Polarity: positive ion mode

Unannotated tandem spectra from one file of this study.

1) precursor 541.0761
| m/z | intensité |
| :-: | :-: |
| 195.067 | 100 |
| 273.964 | 37 |
| 97.101 | 25 |
| 387.086 | 20 |
| 132.003 | 18 |
| 177.054 | 15 |
| 358.108 | 11 |

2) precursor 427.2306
| m/z | intensité |
| :-: | :-: |
| 61.092 | 100 |
| 173.096 | 82 |
| 111.080 | 69 |
| 230.247 | 67 |
| 108.044 | 62 |
| 203.990 | 45 |
| 144.077 | 39 |
| 282.935 | 31 |
| 59.061 | 30 |
| 117.091 | 27 |

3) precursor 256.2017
| m/z | intensité |
| :-: | :-: |
| 144.035 | 100 |
| 84.081 | 86 |
| 145.105 | 72 |
| 144.102 | 55 |
| 193.123 | 51 |
| 107.087 | 32 |

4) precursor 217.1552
| m/z | intensité |
| :-: | :-: |
| 217.155 | 100 |
| 80.948 | 18 |
| 175.113 | 15 |
| 171.154 | 9 |
| 130.086 | 9 |
| 172.096 | 8 |
| 84.081 | 6 |

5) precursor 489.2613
| m/z | intensité |
| :-: | :-: |
| 119.086 | 100 |
| 99.044 | 42 |
| 111.082 | 38 |
| 73.048 | 36 |
| 276.875 | 26 |

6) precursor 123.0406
| m/z | intensité |
| :-: | :-: |
| 82.014 | 100 |
| 77.109 | 18 |
| 100.024 | 10 |
| 84.018 | 5 |
| 95.049 | 4 |
| 82.053 | 2 |

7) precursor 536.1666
| m/z | intensité |
| :-: | :-: |
| 184.074 | 100 |
| 202.078 | 25 |
| 149.045 | 19 |
| 185.075 | 19 |
| 344.975 | 15 |
| 80.037 | 12 |
| 147.065 | 11 |
| 281.052 | 11 |
| 51.024 | 10 |
| 120.079 | 9 |

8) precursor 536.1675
| m/z | intensité |
| :-: | :-: |
| 73.047 | 100 |
| 221.086 | 92 |
| 281.051 | 64 |
| 184.074 | 41 |
| 518.195 | 37 |
| 326.969 | 37 |
| 52.019 | 20 |
| 147.066 | 17 |
| 223.031 | 17 |
| 205.053 | 14 |

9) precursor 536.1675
| m/z | intensité |
| :-: | :-: |
| 149.045 | 100 |
| 86.060 | 97 |
| 72.081 | 91 |
| 302.292 | 87 |
| 146.019 | 74 |
| 141.066 | 70 |
| 151.048 | 64 |
| 305.005 | 63 |
| 147.071 | 62 |
| 281.056 | 61 |

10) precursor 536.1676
| m/z | intensité |
| :-: | :-: |
| 147.066 | 100 |
| 281.053 | 92 |
| 344.977 | 65 |
| 149.048 | 61 |
| 290.029 | 36 |
| 73.046 | 36 |
| 265.021 | 36 |
| 223.064 | 30 |
| 281.082 | 29 |
| 83.060 | 27 |

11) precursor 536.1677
| m/z | intensité |
| :-: | :-: |
| 281.053 | 100 |
| 147.065 | 86 |
| 326.965 | 31 |
| 299.062 | 25 |
| 207.031 | 21 |

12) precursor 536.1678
| m/z | intensité |
| :-: | :-: |
| 149.045 | 100 |
| 281.052 | 96 |
| 326.966 | 22 |
| 359.026 | 20 |
| 73.047 | 19 |

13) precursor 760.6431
| m/z | intensité |
| :-: | :-: |
| 184.073 | 100 |
| 86.096 | 29 |
| 185.076 | 11 |
| 125.000 | 9 |
| 60.081 | 5 |
| 186.082 | 3 |
| 282.055 | 3 |
| 104.107 | 3 |
| 58.080 | 3 |

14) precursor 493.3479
| m/z | intensité |
| :-: | :-: |
| 59.060 | 100 |
| 155.071 | 18 |
| 127.092 | 11 |

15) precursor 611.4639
| m/z | intensité |
| :-: | :-: |
| 499.239 | 100 |
| 443.178 | 73 |
| 387.117 | 15 |
| 367.148 | 8 |
| 416.385 | 8 |

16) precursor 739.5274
| m/z | intensité |
| :-: | :-: |
| 59.060 | 100 |
| 495.268 | 5 |
| 195.085 | 5 |
| 233.037 | 4 |
| 231.141 | 4 |
| 62.015 | 3 |
| 57.070 | 2 |

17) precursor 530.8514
| m/z | intensité |
| :-: | :-: |
| 494.436 | 100 |
| 122.925 | 45 |
| 108.949 | 35 |

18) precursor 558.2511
| m/z | intensité |
| :-: | :-: |
| 522.229 | 100 |
| 506.200 | 59 |
| 518.196 | 17 |
| 176.070 | 12 |
| 246.244 | 10 |
| 157.004 | 8 |
| 458.265 | 7 |

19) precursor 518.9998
| m/z | intensité |
| :-: | :-: |
| 179.060 | 100 |
| 85.029 | 14 |
| 281.051 | 13 |
| 225.242 | 11 |
| 344.978 | 10 |
| 73.047 | 9 |
| 314.849 | 6 |
| 221.114 | 5 |
| 86.993 | 4 |
| 71.086 | 4 |

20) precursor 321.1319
| m/z | intensité |
| :-: | :-: |
| 321.131 | 100 |
| 303.246 | 24 |
| 251.143 | 24 |
| 260.236 | 15 |
| 192.874 | 9 |

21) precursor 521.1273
| m/z | intensité |
| :-: | :-: |
| 191.040 | 100 |
| 353.075 | 89 |
| 283.049 | 66 |
| 336.050 | 59 |
| 335.066 | 54 |
| 313.014 | 45 |
| 375.037 | 44 |
| 149.044 | 43 |
| 179.107 | 39 |
| 348.139 | 38 |

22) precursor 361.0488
| m/z | intensité |
| :-: | :-: |
| 203.009 | 100 |
| 243.002 | 26 |
| 181.027 | 17 |
| 62.981 | 6 |
| 300.031 | 5 |
| 269.149 | 4 |
| 184.976 | 4 |
| 244.007 | 3 |
| 272.036 | 3 |
| 263.890 | 3 |

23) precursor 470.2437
| m/z | intensité |
| :-: | :-: |
| 80.050 | 100 |
| 423.170 | 59 |
| 81.055 | 55 |
| 244.168 | 51 |
| 313.035 | 45 |
| 215.154 | 44 |
| 124.075 | 41 |
| 334.167 | 38 |
| 160.089 | 32 |
| 85.101 | 31 |

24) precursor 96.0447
| m/z | intensité |
| :-: | :-: |
| 96.044 | 100 |
| 55.071 | 2 |
| 79.055 | 1 |

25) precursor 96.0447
| m/z | intensité |
| :-: | :-: |
| 96.044 | 100 |
| 78.034 | 4 |
| 53.998 | 1 |

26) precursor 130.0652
| m/z | intensité |
| :-: | :-: |
| 130.065 | 100 |
| 104.049 | 1 |
| 103.054 | 1 |

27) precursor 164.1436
| m/z | intensité |
| :-: | :-: |
| 164.144 | 100 |
| 140.991 | 8 |
| 151.983 | 5 |
| 144.025 | 4 |
| 149.125 | 3 |
| 122.962 | 2 |
| 122.981 | 2 |
| 150.987 | 2 |
| 150.813 | 2 |
| 85.065 | 2 |

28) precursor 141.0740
| m/z | intensité |
| :-: | :-: |
| 141.074 | 100 |
| 99.959 | 8 |
| 112.088 | 4 |
| 131.949 | 3 |
| 81.045 | 3 |
| 69.060 | 2 |
| 90.059 | 2 |
| 116.972 | 1 |
| 93.064 | 1 |

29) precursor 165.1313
| m/z | intensité |
| :-: | :-: |
| 165.131 | 100 |
| 63.100 | 5 |
| 103.039 | 3 |
| 101.107 | 1 |

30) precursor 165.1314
| m/z | intensité |
| :-: | :-: |
| 165.131 | 100 |
| 103.039 | 6 |
| 105.110 | 3 |
| 63.100 | 3 |

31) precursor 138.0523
| m/z | intensité |
| :-: | :-: |
| 138.052 | 100 |
| 95.073 | 1 |
| 83.046 | 1 |

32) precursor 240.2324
| m/z | intensité |
| :-: | :-: |
| 240.232 | 100 |
| 196.126 | 4 |
| 95.086 | 3 |
| 147.055 | 3 |
| 89.060 | 3 |
| 62.060 | 2 |
| 204.182 | 2 |

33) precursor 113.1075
| m/z | intensité |
| :-: | :-: |
| 113.107 | 100 |
| 72.081 | 1 |
| 70.065 | 1 |

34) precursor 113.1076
| m/z | intensité |
| :-: | :-: |
| 113.107 | 100 |
| 84.082 | 1 |
| 70.065 | 1 |

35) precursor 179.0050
| m/z | intensité |
| :-: | :-: |
| 179.005 | 100 |
| 119.991 | 2 |
| 113.059 | 2 |
| 98.096 | 2 |
| 148.988 | 1 |
| 88.021 | 1 |
| 137.095 | 1 |
| 114.104 | 1 |
| 90.953 | 1 |

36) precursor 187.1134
| m/z | intensité |
| :-: | :-: |
| 187.113 | 100 |
| 125.021 | 68 |
| 144.102 | 29 |
| 111.044 | 28 |
| 88.021 | 25 |
| 159.116 | 8 |

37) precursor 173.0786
| m/z | intensité |
| :-: | :-: |
| 173.078 | 100 |
| 131.930 | 12 |
| 90.904 | 5 |
| 131.086 | 2 |

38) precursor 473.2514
| m/z | intensité |
| :-: | :-: |
| 473.251 | 100 |
| 245.115 | 79 |

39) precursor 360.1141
| m/z | intensité |
| :-: | :-: |
| 360.113 | 100 |
| 342.196 | 2 |
| 114.055 | 2 |
| 332.055 | 1 |
| 202.053 | 1 |
| 145.101 | 1 |
| 202.077 | 1 |

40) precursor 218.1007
| m/z | intensité |
| :-: | :-: |
| 218.101 | 100 |
| 159.065 | 3 |
| 180.121 | 2 |
| 135.925 | 1 |
| 131.961 | 1 |
| 100.957 | 1 |
| 135.045 | 1 |
| 91.099 | 1 |
| 203.108 | 1 |
| 90.960 | 1 |

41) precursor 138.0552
| m/z | intensité |
| :-: | :-: |
| 138.055 | 100 |
| 78.034 | 4 |

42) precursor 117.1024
| m/z | intensité |
| :-: | :-: |
| 117.102 | 100 |
| 100.100 | 10 |
| 100.076 | 3 |

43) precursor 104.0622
| m/z | intensité |
| :-: | :-: |
| 104.062 | 100 |
| 78.046 | 12 |
| 58.065 | 4 |
| 60.052 | 1 |

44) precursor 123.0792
| m/z | intensité |
| :-: | :-: |
| 123.081 | 100 |
| 82.052 | 2 |

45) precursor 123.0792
| m/z | intensité |
| :-: | :-: |
| 123.081 | 100 |
| 79.055 | 5 |
| 114.067 | 4 |
| 82.052 | 4 |
| 104.107 | 4 |
| 93.070 | 2 |
| 81.070 | 2 |
| 77.109 | 2 |

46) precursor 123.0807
| m/z | intensité |
| :-: | :-: |
| 123.080 | 100 |
| 95.049 | 1 |

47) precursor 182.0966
| m/z | intensité |
| :-: | :-: |
| 182.096 | 100 |
| 140.143 | 4 |
| 153.142 | 4 |
| 98.068 | 3 |
| 83.085 | 3 |
| 81.053 | 3 |
| 97.968 | 2 |
| 127.095 | 2 |
| 164.090 | 2 |
| 100.113 | 1 |

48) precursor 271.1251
| m/z | intensité |
| :-: | :-: |
| 271.125 | 100 |
| 201.046 | 4 |
| 119.085 | 2 |
| 111.080 | 2 |
| 169.159 | 2 |
| 71.086 | 2 |
| 169.086 | 2 |
| 183.036 | 2 |

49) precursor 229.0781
| m/z | intensité |
| :-: | :-: |
| 229.077 | 100 |
| 135.082 | 5 |
| 174.092 | 2 |
| 105.070 | 1 |
| 199.031 | 1 |

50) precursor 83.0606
| m/z | intensité |
| :-: | :-: |
| 83.060 | 100 |
| 55.054 | 5 |
| 52.018 | 3 |

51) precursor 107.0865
| m/z | intensité |
| :-: | :-: |
| 107.086 | 100 |
| 61.081 | 71 |
| 79.054 | 17 |
| 89.076 | 3 |
| 90.091 | 2 |

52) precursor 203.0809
| m/z | intensité |
| :-: | :-: |
| 203.081 | 100 |
| 73.029 | 2 |
| 185.059 | 2 |
| 175.856 | 1 |

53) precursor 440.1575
| m/z | intensité |
| :-: | :-: |
| 440.158 | 100 |
| 328.082 | 75 |
| 124.922 | 53 |
| 134.062 | 35 |
| 89.060 | 32 |

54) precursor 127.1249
| m/z | intensité |
| :-: | :-: |
| 127.125 | 100 |
| 110.060 | 2 |
| 113.107 | 1 |
| 108.085 | 1 |
| 107.079 | 1 |
| 99.108 | 1 |
| 120.080 | 1 |

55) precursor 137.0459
| m/z | intensité |
| :-: | :-: |
| 137.046 | 100 |
| 119.035 | 1 |

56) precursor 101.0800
| m/z | intensité |
| :-: | :-: |
| 101.079 | 100 |
| 73.084 | 4 |
| 81.056 | 1 |
| 56.058 | 1 |

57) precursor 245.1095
| m/z | intensité |
| :-: | :-: |
| 245.109 | 100 |
| 109.042 | 3 |
| 91.030 | 2 |
| 239.069 | 2 |
| 183.117 | 1 |

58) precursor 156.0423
| m/z | intensité |
| :-: | :-: |
| 156.042 | 100 |
| 112.052 | 21 |
| 67.029 | 8 |

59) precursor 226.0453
| m/z | intensité |
| :-: | :-: |
| 226.045 | 100 |
| 100.113 | 15 |

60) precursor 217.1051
| m/z | intensité |
| :-: | :-: |
| 217.105 | 100 |
| 173.080 | 6 |
